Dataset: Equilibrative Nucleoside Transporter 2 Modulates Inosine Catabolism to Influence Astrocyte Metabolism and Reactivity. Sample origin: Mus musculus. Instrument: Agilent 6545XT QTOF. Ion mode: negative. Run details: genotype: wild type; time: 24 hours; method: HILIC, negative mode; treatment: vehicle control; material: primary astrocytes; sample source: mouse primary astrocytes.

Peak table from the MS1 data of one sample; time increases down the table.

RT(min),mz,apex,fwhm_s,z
3.34,1180.7,3.1e2,11,-
3.40,1206.7,3.1e2,14,-
3.41,787.8,3.4e2,12,-
3.41,1108.7,2.7e2,5,-
3.41,1059.7,3.1e2,18,-
3.45,1157.7,2.8e2,10,-
3.46,1256.7,2.9e2,14,-
3.47,847.8,3.0e2,5,-
3.51,1108.7,3.4e2,8,-
3.51,1304.7,2.7e2,3,-
3.53,1333.7,3.4e2,12,-
3.53,1060.7,2.3e2,6,-
3.54,1255.7,3.1e2,12,-
3.56,749.8,3.1e2,15,-
3.60,1207.7,3.5e2,12,-
3.61,1188.2,2.5e2,4,-
3.68,1062.7,3.3e2,3,-
3.70,490.9,3.0e2,2,-
3.74,1026.0,3.2e2,5,-
3.75,1165.0,3.3e2,2,-
3.81,638.9,3.4e2,2,-
3.86,334.9,2.9e2,6,-
3.92,117.0,3.4e2,5,-
3.97,217.0,3.0e2,5,-
4.00,128.0,2.7e2,2,-
4.09,154.9,3.4e2,7,-
4.14,173.0,3.2e2,10,-
4.16,217.0,2.8e2,6,-
4.27,61.0,3.1e2,2,-
4.38,220.9,3.1e2,5,-
4.42,236.9,3.0e2,2,-
4.69,110.1,3.4e2,4,-
4.75,116.9,3.3e2,6,-
4.85,78.0,2.6e2,7,-
4.91,97.0,2.8e2,5,-
5.05,62.0,3.1e2,5,-
5.06,61.0,3.3e2,5,-
5.10,136.9,3.5e2,4,-
5.16,99.9,3.4e2,6,-
5.16,78.0,3.3e2,9,-
5.27,87.0,3.3e2,3,-
5.31,99.9,3.3e2,5,-
5.33,259.0,3.1e2,4,-
5.37,369.0,2.9e2,2,-
5.41,565.0,2.7e2,3,-
5.59,226.9,3.2e2,2,-
5.61,334.9,2.5e2,2,-
5.71,425.1,3.4e2,2,-
5.74,173.0,3.3e2,5,-
5.77,88.0,3.4e2,10,-
5.78,86.0,3.2e2,7,-
5.85,234.0,2.8e2,7,-
5.92,641.9,3.0e2,2,-
5.93,134.0,3.4e2,4,-
5.99,164.0,3.0e2,6,-
6.04,273.0,2.6e2,4,-
6.16,78.0,3.3e2,2,-
6.28,435.1,3.1e2,2,-
6.39,535.6,2.9e2,2,-
6.44,174.0,2.3e2,2,-
6.48,417.1,3.2e2,3,-
6.51,164.0,2.3e2,2,-
6.56,195.9,3.0e2,13,-
6.61,175.0,3.1e2,5,-
6.83,195.9,3.1e2,6,-
6.84,417.1,3.3e2,9,-
7.03,157.0,3.0e2,9,-
7.21,435.1,2.7e2,6,-
7.23,156.9,2.8e2,2,-
7.28,179.0,2.9e2,12,-
7.39,179.0,3.0e2,6,-
7.46,156.9,3.2e2,14,-
7.47,435.1,3.0e2,10,-
7.48,417.1,3.2e2,9,-
7.64,1239.7,2.8e2,2,-
7.84,156.9,3.5e2,21,-
7.87,179.0,3.5e2,22,-
7.90,257.0,2.8e2,3,-
7.94,258.9,3.2e2,16,-
7.96,80.9,2.8e2,3,-
8.12,156.9,3.4e2,14,-
8.17,199.0,3.3e2,20,-
8.21,259.6,3.5e2,15,-
8.24,97.0,3.2e2,7,-
8.25,344.0,2.8e2,3,-
8.37,80.9,3.3e2,3,-
8.39,483.7,2.6e2,2,-
8.39,167.0,2.5e2,3,-
8.42,344.0,3.4e2,7,-
8.44,292.9,3.0e2,7,-
8.52,483.7,2.9e2,5,-
8.57,257.0,2.7e2,5,-
8.67,684.3,3.3e2,9,-
8.77,478.1,2.5e2,2,-
8.82,97.0,2.8e2,5,-
8.82,344.0,2.6e2,4,-
8.83,508.1,2.9e2,4,-
8.85,120.0,2.6e2,3,-
8.91,120.0,2.8e2,7,-
8.95,508.1,3.1e2,8,-
8.97,208.0,2.3e2,4,-
8.99,265.1,2.8e2,3,-
9.03,483.4,2.8e2,7,-
9.06,99.9,3.3e2,6,-
9.11,120.0,3.2e2,11,-
9.14,508.1,3.2e2,11,-
9.16,99.9,3.0e2,3,-
9.24,208.0,3.1e2,7,-
9.25,120.0,2.9e2,3,-
9.31,156.9,3.2e2,11,-
9.40,80.9,3.3e2,5,-
9.42,195.9,3.2e2,4,-
9.43,233.0,3.4e2,8,-
9.44,167.0,3.1e2,5,-
9.45,508.1,3.3e2,16,-
9.51,120.0,3.4e2,3,-
9.54,265.1,3.4e2,22,-
9.61,256.1,2.5e2,3,-
9.66,97.0,2.7e2,4,-
9.69,516.6,3.4e2,8,-
9.71,85.0,3.0e2,6,-
9.71,257.0,3.5e2,21,-
9.78,97.0,2.7e2,5,-
9.82,179.0,3.3e2,17,-
9.82,265.1,2.6e2,4,-
9.87,233.0,2.8e2,6,-
9.91,167.0,2.5e2,4,-
9.96,195.9,3.5e2,35,-
9.96,303.5,3.3e2,3,-
9.96,83.0,2.6e2,3,-
10.01,97.0,3.0e2,5,-
10.02,489.4,2.9e2,5,-
10.08,256.1,2.7e2,2,-
10.20,80.9,2.7e2,3,-
10.20,256.1,3.0e2,4,-
10.22,179.0,3.4e2,4,-
10.30,111.0,3.4e2,14,-
10.30,85.0,3.3e2,8,-
10.33,167.0,3.0e2,5,-
10.36,265.1,2.8e2,3,-
10.37,256.1,2.7e2,8,-
10.41,281.1,2.8e2,6,-
10.43,233.0,3.1e2,7,-
10.55,167.0,2.3e2,4,-
10.57,303.5,3.1e2,3,-
10.60,265.1,3.2e2,11,-
10.60,233.0,2.8e2,5,-
10.63,111.0,2.7e2,5,-
10.68,195.9,3.3e2,9,-
10.72,489.4,2.8e2,4,-
10.75,477.4,3.3e2,8,-
10.77,179.0,2.9e2,13,-
10.79,85.0,2.9e2,4,-
10.80,167.0,2.6e2,6,-
10.82,489.4,3.3e2,5,-
10.82,265.1,2.9e2,15,-
10.82,195.9,2.5e2,4,-
10.84,111.0,3.1e2,9,-
10.97,347.1,3.3e2,28,-
10.99,260.1,3.2e2,6,-
11.00,195.9,3.4e2,9,-
11.01,477.4,3.4e2,6,-
11.03,478.4,2.6e2,4,-
11.23,608.1,2.6e2,6,-
11.24,281.5,3.2e2,7,-
11.26,462.7,2.4e2,5,-
11.28,489.7,2.9e2,9,-
11.28,301.0,2.9e2,5,-
11.29,466.9,3.3e2,12,-
11.29,489.1,3.1e2,2,-
11.30,156.9,3.1e2,8,-
11.33,395.1,3.0e2,3,-
11.35,391.1,3.0e2,12,-
11.36,80.9,3.2e2,3,-
11.39,426.6,3.4e2,16,-
11.39,469.4,2.9e2,4,-
11.40,404.1,3.3e2,20,-
11.40,156.9,2.9e2,3,-
11.40,373.1,2.9e2,3,-
11.43,489.1,3.2e2,8,-
11.44,360.9,2.9e2,4,-
11.44,517.6,3.3e2,11,-
11.46,425.6,3.0e2,6,-
11.48,372.1,3.0e2,6,-
11.49,335.9,3.0e2,4,-
11.49,617.1,3.4e2,20,-
11.50,395.1,3.2e2,4,-
11.52,292.9,3.1e2,6,-
11.57,634.1,2.8e2,7,-
11.58,281.5,3.0e2,4,-
11.59,426.6,3.5e2,9,-
11.59,525.1,2.8e2,4,-
11.59,717.1,2.6e2,4,-
11.62,179.0,2.5e2,2,-
11.64,517.6,3.4e2,3,-
11.68,373.1,3.5e2,13,-
11.68,525.1,2.9e2,5,-
11.69,391.1,2.6e2,4,-
11.71,281.5,2.7e2,3,-
11.72,483.1,2.8e2,5,-
